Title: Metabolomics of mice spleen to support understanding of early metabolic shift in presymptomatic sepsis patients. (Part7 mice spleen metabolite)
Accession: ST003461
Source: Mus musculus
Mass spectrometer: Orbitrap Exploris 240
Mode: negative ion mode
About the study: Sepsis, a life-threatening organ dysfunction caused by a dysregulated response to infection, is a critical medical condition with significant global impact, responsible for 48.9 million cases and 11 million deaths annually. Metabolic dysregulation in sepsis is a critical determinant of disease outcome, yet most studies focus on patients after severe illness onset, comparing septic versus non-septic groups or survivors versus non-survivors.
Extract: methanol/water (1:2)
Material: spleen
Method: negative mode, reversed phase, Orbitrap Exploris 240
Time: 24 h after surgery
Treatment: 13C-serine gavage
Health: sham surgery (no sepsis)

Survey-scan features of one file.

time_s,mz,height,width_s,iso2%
453,144.962,9.4e4,3,-
453,294.065,6.2e4,4,-
455,250.976,2.5e5,3,-
455,134.988,1.4e5,3,-
455,152.035,1.0e5,3,-
455,417.213,7.0e4,5,-
455,345.155,1.0e5,3,-
457,309.101,2.9e5,3,-
458,221.082,6.2e4,3,-
460,299.198,2.4e5,3,-
461,215.129,3.3e5,3,-
461,431.229,1.5e5,4,-
461,489.973,6.4e4,8,-
461,413.191,5.6e4,3,-
461,329.086,1.0e5,3,-
461,373.045,8.0e4,4,-
463,439.889,6.1e4,75,-
463,387.099,1.9e5,3,-
463,199.134,1.3e5,3,-
463,173.118,8.3e4,4,-
463,433.104,7.9e4,3,-
463,426.952,6.9e4,3,-
463,423.075,6.7e4,3,-
463,299.044,6.4e4,3,-
463,429.051,6.0e4,3,-
463,315.058,5.6e4,5,-
464,297.047,4.7e5,3,-
464,403.946,2.7e5,4,-
464,281.027,1.5e5,3,-
464,405.942,1.1e5,3,-
464,298.047,1.0e5,3,-
464,411.980,7.0e4,4,-
465,416.207,1.0e5,3,-
467,133.907,8.9e4,19,-
467,459.980,1.6e5,3,-
468,193.087,8.2e4,3,-
469,470.838,7.0e4,80,-
469,556.764,6.2e4,26,-
469,451.970,3.1e5,3,-
469,370.003,1.9e5,3,-
469,427.989,1.8e5,3,-
469,363.924,1.8e5,3,-
469,355.029,1.7e5,3,-
469,371.958,1.7e5,3,-
469,365.921,1.5e5,3,-
469,377.946,1.3e5,3,-
469,447.980,1.3e5,3,-
469,400.972,1.2e5,3,-
469,338.984,9.6e4,3,-
469,321.982,9.4e4,3,-
469,433.964,8.1e4,3,-
469,102.934,7.0e4,18,-
471,229.145,9.6e4,3,-
472,601.762,7.6e4,64,-
474,315.181,1.1e5,3,-
474,459.981,7.0e4,3,-
475,488.238,3.7e5,3,-
475,420.250,1.0e5,3,-
475,437.240,9.6e4,3,-
475,443.949,1.9e5,3,-
475,620.763,1.0e5,80,-
475,622.761,6.0e4,74,-
477,171.947,6.3e4,10,-
477,223.901,9.2e4,26,-
478,428.070,2.6e5,3,-
478,438.099,2.0e5,3,-
478,792.690,9.4e4,67,-
478,239.067,8.9e4,5,-
478,418.041,8.7e4,3,-
478,223.134,7.5e4,3,-
478,407.169,7.3e4,4,-
478,102.934,7.1e4,16,-
478,451.076,6.1e4,3,-
479,180.067,8.8e4,4,-
479,473.836,7.8e4,81,-
479,473.996,1.2e5,7,-
479,488.829,8.0e4,69,-
479,463.967,5.6e4,6,-
480,435.206,9.3e4,3,-
480,131.951,9.0e4,61,-
480,146.966,8.8e4,150,-
481,331.249,2.7e5,3,-
481,239.129,2.6e5,3,-
481,316.875,8.1e4,66,-
481,195.139,7.1e4,3,-
482,411.881,6.0e4,84,-
482,219.949,5.5e4,5,-
482,429.988,3.3e5,3,-
482,419.959,2.0e5,3,-
482,421.956,1.1e5,3,-
482,194.082,9.7e4,3,-
483,243.160,1.5e5,3,-
484,462.805,8.7e4,100,-
485,660.168,3.3e5,3,-
485,601.324,1.1e5,3,-
485,406.847,6.3e4,81,-
485,487.994,5.6e4,7,-
486,390.044,3.1e5,3,-
486,380.015,3.0e5,3,-
486,334.010,1.8e5,3,-
486,344.038,1.3e5,3,-
486,382.012,1.2e5,3,-
486,163.897,1.1e5,18,-
486,362.049,8.9e4,3,-
486,121.905,7.2e4,15,-
486,371.983,7.1e4,3,-
486,479.926,6.9e4,3,-
486,394.086,6.9e4,3,-
486,369.986,6.1e4,3,-
487,123.902,2.1e5,61,-
487,346.054,1.4e5,4,-
487,336.026,1.3e5,3,-
487,227.165,1.1e5,3,-
487,219.951,9.0e4,47,-
487,656.715,7.8e4,43,-
487,511.793,6.9e4,44,-
487,404.114,5.6e4,3,-
488,411.305,1.1e5,3,-
488,443.949,1.0e5,3,-
488,548.798,6.2e4,57,-
488,457.311,5.5e4,3,-
488,151.884,6.9e4,59,-
490,236.929,1.3e5,70,-
490,223.901,1.1e5,11,-
490,754.740,5.8e4,79,-
491,446.906,6.2e4,48,-
492,396.891,9.9e4,80,-
492,670.780,7.9e4,57,-
492,394.890,4.6e5,80,-
492,326.830,3.0e5,80,-
492,540.822,2.3e5,80,-
492,128.878,1.3e5,141,-
492,686.752,8.2e4,79,-
492,275.906,7.5e4,60,-
492,102.934,7.4e4,8,-
492,164.836,5.5e4,44,-
493,534.805,1.5e5,60,-
493,378.918,1.1e5,58,-
493,530.866,7.1e4,62,-
493,471.837,6.1e4,49,-
494,194.082,3.0e5,3,-
495,384.935,5.8e4,83,-
496,102.934,6.6e4,3,-
496,470.979,3.0e5,3,15
496,456.006,2.3e5,3,-
496,525.989,1.7e5,3,-
496,444.022,9.3e4,3,-
496,445.977,8.2e4,3,-
496,437.944,8.0e4,3,-
496,502.008,6.8e4,3,-
496,206.855,5.6e4,21,-
497,676.797,7.6e4,68,-
498,324.881,6.3e4,10,-
498,146.931,6.2e4,47,-
499,165.933,6.0e4,47,-
500,176.909,8.2e4,53,-
500,608.809,1.3e5,80,-
500,185.845,1.3e5,57,-
500,223.901,1.0e5,9,-
500,371.901,9.0e4,64,-
500,440.886,7.6e4,58,-
500,536.805,7.1e4,54,-
500,216.883,6.5e4,38,-
500,349.903,5.5e4,221,-
501,169.925,2.2e5,65,-
501,618.764,2.0e5,80,-
501,183.848,1.7e5,59,-
501,153.900,1.2e5,168,-
501,187.861,8.6e4,69,-
502,514.894,5.5e4,36,-
502,172.894,5.5e4,48,-
502,242.944,1.8e5,65,-
502,253.919,1.7e5,70,-
502,159.897,1.4e5,51,-
502,688.752,6.5e4,40,-
502,476.831,5.9e4,68,-
504,343.260,3.1e5,3,-
505,207.976,5.7e4,47,-
505,234.924,4.6e5,62,-
505,328.213,1.6e5,3,-
505,388.874,1.3e5,60,-
505,443.831,1.1e5,80,-
505,286.052,6.3e4,3,-
506,303.913,1.3e5,64,-
506,114.918,1.0e5,51,-
507,143.935,1.7e5,57,-
507,212.911,9.6e4,4,-
507,174.926,7.8e4,3,-
507,241.914,6.6e4,21,-
507,598.854,5.6e4,58,-
507,133.907,1.7e5,55,-
507,252.916,1.7e5,61,-
508,192.993,3.8e5,65,-
508,239.067,3.7e5,3,-
508,299.234,1.0e5,3,-
508,102.934,8.3e4,13,-
508,297.827,7.1e4,36,-
509,219.951,9.1e4,21,-
509,387.287,9.4e4,3,-
509,195.874,8.9e4,22,-
509,247.902,8.5e4,49,-
509,724.703,6.0e4,60,-
510,248.904,2.8e5,57,-
510,205.840,2.7e5,49,-
510,279.906,2.0e5,55,-
510,163.847,1.2e5,44,-
510,122.894,9.2e4,57,-
510,174.908,7.4e4,38,-
510,281.903,6.7e4,45,-
510,162.893,5.9e4,28,-
511,333.136,1.8e5,4,-
511,517.968,1.7e5,3,-
511,350.125,1.6e5,3,-
511,401.123,1.1e5,3,-
511,233.861,9.0e4,56,-
513,216.864,8.2e4,50,-
513,243.890,1.9e5,66,-
513,229.874,9.4e4,57,-
513,205.014,6.9e4,49,-
513,235.858,6.3e4,40,-
514,201.889,4.4e5,57,-
514,365.140,1.5e5,8,-
514,382.131,6.5e4,8,-
515,219.863,1.6e5,51,-
515,238.937,1.2e5,56,-
515,245.887,7.8e4,47,-
515,433.128,6.7e4,8,-
515,443.083,6.1e4,5,-
515,238.875,3.5e5,55,-
515,161.850,1.1e5,42,-
515,458.001,7.2e4,3,-
515,657.749,5.5e4,32,-
516,207.837,2.9e5,50,-
516,203.886,2.7e5,57,-
516,119.908,2.5e5,44,-
516,142.914,2.4e5,57,-
516,289.934,2.2e5,57,-
516,158.908,2.2e5,57,-
516,228.846,1.7e5,37,-
516,129.867,1.5e5,55,-
516,91.912,1.4e5,64,-
516,186.904,1.3e5,13,-
516,223.901,1.2e5,22,-
516,230.843,1.1e5,41,-
516,200.859,9.4e4,3,-
516,242.887,8.7e4,48,-
516,283.856,6.4e4,26,-
516,269.877,6.3e4,37,-
516,589.762,6.2e4,57,-
516,83.931,5.9e4,13,-
516,106.944,5.6e4,32,-
517,157.899,2.3e5,57,-
517,240.872,1.3e5,51,-
517,310.931,1.1e5,61,-
517,123.878,9.3e4,49,-
517,150.876,1.3e5,48,-
517,214.867,1.3e5,43,-
517,228.908,6.2e4,29,-
519,180.906,9.5e4,42,-
519,102.934,7.2e4,14,-
519,316.948,1.0e5,89,-
519,136.902,6.8e4,49,-
520,209.834,1.0e5,44,-
520,586.818,6.4e4,28,-
521,293.885,1.1e5,45,-
521,458.161,1.1e5,3,-
521,448.132,9.4e4,3,-
521,213.873,7.9e4,52,-
521,226.900,6.9e4,51,-
521,147.947,6.4e4,62,-
521,161.894,5.4e4,34,-
521,313.239,2.5e5,3,-
522,456.862,1.4e5,66,-
522,592.837,7.0e4,57,-
522,178.911,5.6e4,59,-
523,213.915,4.1e5,63,-
523,148.879,3.7e5,58,-
523,226.892,1.7e5,51,-
523,384.861,9.1e4,11,-
523,193.857,6.6e4,24,-
523,191.860,5.8e4,49,-
525,349.836,1.6e5,59,-
525,310.857,5.9e4,59,-
525,223.902,1.0e5,4,-
525,209.923,7.0e4,40,-
526,102.933,8.1e4,3,-
527,102.949,4.1e5,128,-
527,92.920,1.0e5,16,-
527,152.978,5.6e4,30,-
527,527.275,1.8e5,5,-
527,175.942,7.1e4,7,-
527,615.195,6.8e4,5,-
527,573.218,6.8e4,5,-
527,544.204,6.6e4,5,-
527,755.181,6.3e4,4,-
527,574.224,5.6e4,5,-
528,912.507,4.3e5,3,51
528,130.944,3.3e5,277,-
528,693.211,3.1e5,5,41
528,923.544,3.0e5,3,-
528,421.227,2.9e5,5,-
528,559.237,2.7e5,4,38
528,541.264,2.7e5,5,72
528,624.216,2.2e5,5,-
528,265.148,1.6e5,5,-
528,501.201,1.5e5,3,-
528,494.229,1.4e5,3,-
528,565.239,1.3e5,4,-
528,647.206,1.3e5,5,-
528,598.239,1.3e5,3,-
528,692.204,1.2e5,5,-
528,715.201,1.2e5,4,-
528,677.239,1.0e5,4,-
528,326.188,9.9e4,4,-
528,392.907,9.4e4,7,-
528,203.087,8.8e4,4,-
528,709.466,8.8e4,3,-
528,555.196,8.6e4,3,106
528,647.132,8.2e4,4,-
528,509.235,7.4e4,3,-
528,611.155,7.3e4,4,-
528,569.306,7.3e4,3,-
528,248.922,6.8e4,10,-
528,669.161,6.4e4,3,-
528,551.197,6.1e4,3,-
528,131.944,6.1e4,34,-
528,346.863,5.8e4,7,-
528,574.145,5.7e4,3,-
529,536.171,4.7e5,5,64
529,552.234,4.2e5,3,35
529,657.161,4.2e5,3,25
529,579.218,3.3e5,4,-
529,615.268,2.4e5,5,-
529,410.299,2.3e5,3,-
529,725.148,2.3e5,5,33
529,559.176,2.3e5,5,-
529,496.284,2.0e5,3,-
529,609.251,1.8e5,4,-
529,456.304,1.8e5,3,-
529,913.587,1.6e5,3,-
529,703.166,1.5e5,5,42
529,620.222,1.4e5,4,-
529,136.863,1.4e5,9,-
529,110.976,1.4e5,5,-
529,793.136,1.2e5,4,45
529,376.891,1.2e5,7,-
529,761.198,1.1e5,5,-
529,469.264,1.1e5,3,-
529,118.993,1.0e5,5,-
529,217.952,9.6e4,5,-
529,102.933,8.8e4,3,-
529,553.211,8.3e4,4,-
529,582.179,7.6e4,3,-
529,442.166,7.2e4,4,-
529,935.513,6.9e4,3,-
529,403.953,1.7e5,7,-
529,188.942,1.3e5,7,-
529,157.931,1.2e5,7,-
529,683.256,1.1e5,5,-
529,687.193,9.8e4,4,-
529,101.981,5.8e4,18,-
530,569.206,1.9e5,6,-
530,255.929,1.5e5,7,-
530,455.188,9.4e4,5,-
530,300.920,9.2e4,8,-
530,393.249,8.9e4,3,-
530,367.907,8.8e4,10,-
531,446.161,2.0e5,3,-
531,436.132,1.8e5,3,-
531,394.152,1.1e5,4,-
531,133.906,9.0e4,3,-
531,445.149,7.1e4,3,-
531,377.162,1.0e5,3,-
532,102.934,7.2e4,6,-
532,223.901,9.3e4,6,-
536,123.902,2.1e5,7,-
536,544.998,1.9e5,3,23
536,530.025,1.0e5,3,-
536,511.962,7.9e4,3,-
536,600.008,7.8e4,4,-
536,219.949,7.3e4,11,-
536,513.959,6.4e4,3,-
536,525.986,5.7e4,3,-
537,379.156,2.7e5,7,-
537,133.907,1.4e5,13,-
537,223.901,1.3e5,15,-
537,525.087,1.0e5,7,-
537,447.144,9.7e4,7,-
537,457.099,9.2e4,7,-
538,593.074,8.1e4,5,-
539,396.146,8.9e4,7,-
539,661.062,6.1e4,7,-
539,515.131,5.5e4,5,-
540,462.879,8.5e4,11,-
542,398.072,1.2e5,4,-
543,408.101,2.3e5,4,-
543,418.130,1.3e5,3,-
543,219.951,9.5e4,21,-
543,400.069,7.5e4,3,-
543,410.098,6.9e4,3,-
